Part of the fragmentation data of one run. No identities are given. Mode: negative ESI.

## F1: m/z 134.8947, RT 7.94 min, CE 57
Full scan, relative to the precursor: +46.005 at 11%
**intense [above 25% of base peak]** 134.8947
**moderate [5-25%]** 99.9258
**faint [below 5%]** 92.8718

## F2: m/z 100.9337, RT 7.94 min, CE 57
**intense [above 25% of base peak]** 99.9259
**moderate [5-25%]** 100.9259
**faint [below 5%]** 100.9336	99.9053

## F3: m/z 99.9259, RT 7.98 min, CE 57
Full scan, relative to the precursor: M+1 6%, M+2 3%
**intense [above 25% of base peak]** 99.9259
**faint [below 5%]** 99.9466

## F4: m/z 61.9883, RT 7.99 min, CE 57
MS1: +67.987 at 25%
**intense [above 25% of base peak]** 61.9883

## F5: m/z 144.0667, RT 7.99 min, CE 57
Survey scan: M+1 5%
**intense [above 25% of base peak]** 115.9208
**moderate [5-25%]** 99.9259
**faint [below 5%]** 116.9284

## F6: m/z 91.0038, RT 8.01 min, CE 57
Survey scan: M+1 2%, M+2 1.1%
**intense [above 25% of base peak]** 68.5556	67.6282	62.3181

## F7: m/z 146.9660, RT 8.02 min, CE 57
**intense [above 25% of base peak]** 61.9883
**faint [below 5%]** 102.9489	123.9468

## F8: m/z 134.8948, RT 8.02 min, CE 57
**intense [above 25% of base peak]** 134.8948
**moderate [5-25%]** 99.9258
**faint [below 5%]** 115.9351	58.9887

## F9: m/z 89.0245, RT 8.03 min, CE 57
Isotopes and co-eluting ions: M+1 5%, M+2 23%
**intense [above 25% of base peak]** 89.0245
**moderate [5-25%]** 73.5537

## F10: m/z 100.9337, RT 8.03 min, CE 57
**intense [above 25% of base peak]** 99.9258
**moderate [5-25%]** 100.9259
**faint [below 5%]** 100.9335	99.9047

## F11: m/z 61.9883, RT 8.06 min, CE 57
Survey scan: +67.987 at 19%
**intense [above 25% of base peak]** 61.9883

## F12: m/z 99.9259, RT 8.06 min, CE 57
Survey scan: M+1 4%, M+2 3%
**intense [above 25% of base peak]** 99.9259
**faint [below 5%]** 92.1302

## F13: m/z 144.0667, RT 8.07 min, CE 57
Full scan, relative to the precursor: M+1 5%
**intense [above 25% of base peak]** 115.9208
**moderate [5-25%]** 99.9259
**faint [below 5%]** 116.9288

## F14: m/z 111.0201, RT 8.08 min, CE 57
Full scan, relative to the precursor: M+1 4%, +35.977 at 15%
**intense [above 25% of base peak]** 111.0200	51.9140
**moderate [5-25%]** 70.6133	93.5694	56.3326	70.8087	107.7874	56.3294

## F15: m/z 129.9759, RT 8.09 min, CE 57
**intense [above 25% of base peak]** 99.9259	61.9883	115.9208
**moderate [5-25%]** 116.9286	86.0612	100.9260

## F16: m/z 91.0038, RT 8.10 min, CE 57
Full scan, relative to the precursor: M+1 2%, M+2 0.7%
**intense [above 25% of base peak]** 77.9463	88.9596	60.9391	71.0887	71.0250	52.9893	65.9622	75.8720	62.9650

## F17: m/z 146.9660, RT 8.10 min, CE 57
**intense [above 25% of base peak]** 61.9883
**faint [below 5%]** 102.9485

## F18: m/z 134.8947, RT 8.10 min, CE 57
**intense [above 25% of base peak]** 134.8948
**moderate [5-25%]** 99.9259
**faint [below 5%]** 104.0618

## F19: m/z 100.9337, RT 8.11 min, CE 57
**intense [above 25% of base peak]** 99.9259
**faint [below 5%]** 100.9258	100.9336	99.9037

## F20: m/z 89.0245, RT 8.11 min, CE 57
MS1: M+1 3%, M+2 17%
**intense [above 25% of base peak]** 89.0246

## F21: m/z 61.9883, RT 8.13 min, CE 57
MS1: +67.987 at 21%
**intense [above 25% of base peak]** 61.9883

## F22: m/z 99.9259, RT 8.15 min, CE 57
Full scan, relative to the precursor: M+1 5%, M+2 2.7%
**intense [above 25% of base peak]** 99.9258

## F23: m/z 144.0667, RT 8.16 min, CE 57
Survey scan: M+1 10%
**intense [above 25% of base peak]** 115.9208
**moderate [5-25%]** 99.9259
**faint [below 5%]** 144.0665	116.9282

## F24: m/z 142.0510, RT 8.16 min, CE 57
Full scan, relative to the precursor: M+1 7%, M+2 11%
**intense [above 25% of base peak]** 113.9261	97.9317	56.1170	51.4396	58.7088

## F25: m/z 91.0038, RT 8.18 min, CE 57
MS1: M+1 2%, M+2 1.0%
**intense [above 25% of base peak]** 53.9267	74.9869	57.9425	68.0663	56.9866	56.9436	56.9196

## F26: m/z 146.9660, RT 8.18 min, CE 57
**intense [above 25% of base peak]** 61.9883
**moderate [5-25%]** 129.0191	123.9462
**faint [below 5%]** 102.9488

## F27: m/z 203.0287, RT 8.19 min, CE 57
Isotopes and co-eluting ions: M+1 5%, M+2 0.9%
**intense [above 25% of base peak]** 61.9883
**moderate [5-25%]** 118.0511	203.0286	99.9258
**faint [below 5%]** 159.0026

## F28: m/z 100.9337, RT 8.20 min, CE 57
**intense [above 25% of base peak]** 99.9258
**moderate [5-25%]** 100.9258
**faint [below 5%]** 99.9460	100.9335	100.9464	99.9029

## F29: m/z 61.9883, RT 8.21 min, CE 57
**intense [above 25% of base peak]** 61.9883

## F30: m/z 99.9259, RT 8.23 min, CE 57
**intense [above 25% of base peak]** 99.9259
**faint [below 5%]** 81.9274

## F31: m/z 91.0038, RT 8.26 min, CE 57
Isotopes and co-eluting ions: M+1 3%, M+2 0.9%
**intense [above 25% of base peak]** 79.9577	67.6072	54.6336

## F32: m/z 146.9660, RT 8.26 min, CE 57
**intense [above 25% of base peak]** 61.9883
**faint [below 5%]** 123.9461	102.9487

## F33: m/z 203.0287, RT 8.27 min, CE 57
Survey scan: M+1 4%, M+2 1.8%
**intense [above 25% of base peak]** 61.9883
**moderate [5-25%]** 118.0511	99.9258	203.0281
**faint [below 5%]** 115.9207	159.0027	72.0092	74.0248

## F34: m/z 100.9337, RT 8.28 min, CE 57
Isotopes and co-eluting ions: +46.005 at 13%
**intense [above 25% of base peak]** 99.9259
**faint [below 5%]** 100.9260	100.9339	99.9038	100.9460	100.9609

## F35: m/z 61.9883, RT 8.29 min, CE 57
**intense [above 25% of base peak]** 61.9883

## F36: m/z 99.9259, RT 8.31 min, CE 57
**intense [above 25% of base peak]** 99.9258
**faint [below 5%]** 83.9842

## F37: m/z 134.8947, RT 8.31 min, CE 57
**intense [above 25% of base peak]** 134.8947
**moderate [5-25%]** 99.9258
**faint [below 5%]** 92.0255	83.9847

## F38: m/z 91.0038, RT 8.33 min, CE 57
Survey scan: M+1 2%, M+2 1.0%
**intense [above 25% of base peak]** 71.0547	55.4915	51.3500	66.9095

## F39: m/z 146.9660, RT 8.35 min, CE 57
**intense [above 25% of base peak]** 61.9883

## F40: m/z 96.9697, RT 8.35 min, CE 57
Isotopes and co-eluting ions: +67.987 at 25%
**intense [above 25% of base peak]** 78.9591
**moderate [5-25%]** 96.9695
**faint [below 5%]** 79.9573

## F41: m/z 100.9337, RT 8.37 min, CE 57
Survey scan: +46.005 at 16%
**intense [above 25% of base peak]** 99.9259
**faint [below 5%]** 100.9260	100.9334	100.9461

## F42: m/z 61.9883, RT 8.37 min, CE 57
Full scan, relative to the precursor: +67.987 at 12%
**intense [above 25% of base peak]** 61.9883

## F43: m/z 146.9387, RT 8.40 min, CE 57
**intense [above 25% of base peak]** 61.9883
**faint [below 5%]** 123.9466

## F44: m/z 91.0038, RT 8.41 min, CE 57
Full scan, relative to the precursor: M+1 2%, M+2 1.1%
**intense [above 25% of base peak]** 77.6963	70.8407	52.3705

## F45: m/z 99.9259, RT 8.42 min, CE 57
**intense [above 25% of base peak]** 99.9259
**faint [below 5%]** 72.4151

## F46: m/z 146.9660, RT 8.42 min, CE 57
**intense [above 25% of base peak]** 61.9883
**faint [below 5%]** 123.9459	102.9487

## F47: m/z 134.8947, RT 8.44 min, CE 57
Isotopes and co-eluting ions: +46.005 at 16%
**intense [above 25% of base peak]** 134.8948
**moderate [5-25%]** 99.9258
**faint [below 5%]** 83.9841	60.0422

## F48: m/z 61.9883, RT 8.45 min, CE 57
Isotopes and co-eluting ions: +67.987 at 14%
**intense [above 25% of base peak]** 61.9883

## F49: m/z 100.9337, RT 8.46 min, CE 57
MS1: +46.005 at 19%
**intense [above 25% of base peak]** 99.9258
**moderate [5-25%]** 100.9260
**faint [below 5%]** 100.9332	99.9476	100.9461	100.9605

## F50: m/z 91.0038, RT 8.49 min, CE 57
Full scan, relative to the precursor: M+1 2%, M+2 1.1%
**intense [above 25% of base peak]** 70.3909	87.4639

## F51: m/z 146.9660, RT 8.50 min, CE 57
**intense [above 25% of base peak]** 61.9883
**faint [below 5%]** 123.9463

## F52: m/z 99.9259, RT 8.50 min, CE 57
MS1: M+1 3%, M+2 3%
**intense [above 25% of base peak]** 99.9259
**faint [below 5%]** 99.9055

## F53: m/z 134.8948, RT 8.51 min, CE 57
**intense [above 25% of base peak]** 134.8947
**moderate [5-25%]** 99.9259	75.0088
**faint [below 5%]** 104.9033	70.9358

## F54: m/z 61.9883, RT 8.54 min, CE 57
**intense [above 25% of base peak]** 61.9883

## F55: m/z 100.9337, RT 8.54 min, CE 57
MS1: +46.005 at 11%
**intense [above 25% of base peak]** 100.9334	79.9217

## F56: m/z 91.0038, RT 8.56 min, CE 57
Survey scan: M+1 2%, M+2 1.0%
**intense [above 25% of base peak]** 66.0141	79.8239	53.7610	53.7321

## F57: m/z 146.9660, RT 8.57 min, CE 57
**intense [above 25% of base peak]** 61.9883
**faint [below 5%]** 123.9466	87.9255

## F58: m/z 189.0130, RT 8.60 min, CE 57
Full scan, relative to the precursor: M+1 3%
**intense [above 25% of base peak]** 61.9883
**moderate [5-25%]** 104.0354	100.9260	116.9208
**faint [below 5%]** 99.9258	189.0128	101.9240

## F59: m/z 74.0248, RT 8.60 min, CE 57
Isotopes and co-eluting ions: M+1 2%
**intense [above 25% of base peak]** 74.0248

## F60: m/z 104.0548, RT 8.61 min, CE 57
**intense [above 25% of base peak]** 74.0248	72.0092

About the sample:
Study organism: Eggerthella lenta
MS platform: Thermo Q Exactive HF hybrid Orbitrap
Sample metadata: sample: R_2243_TP4i_3; chromatography: HILIC; ACQUITY UPLC BEH Amide (150 x 2.1mm,1.7um); material: Bacterial culture supernatant; strain: 2243; time: 56; arg group: R
Project: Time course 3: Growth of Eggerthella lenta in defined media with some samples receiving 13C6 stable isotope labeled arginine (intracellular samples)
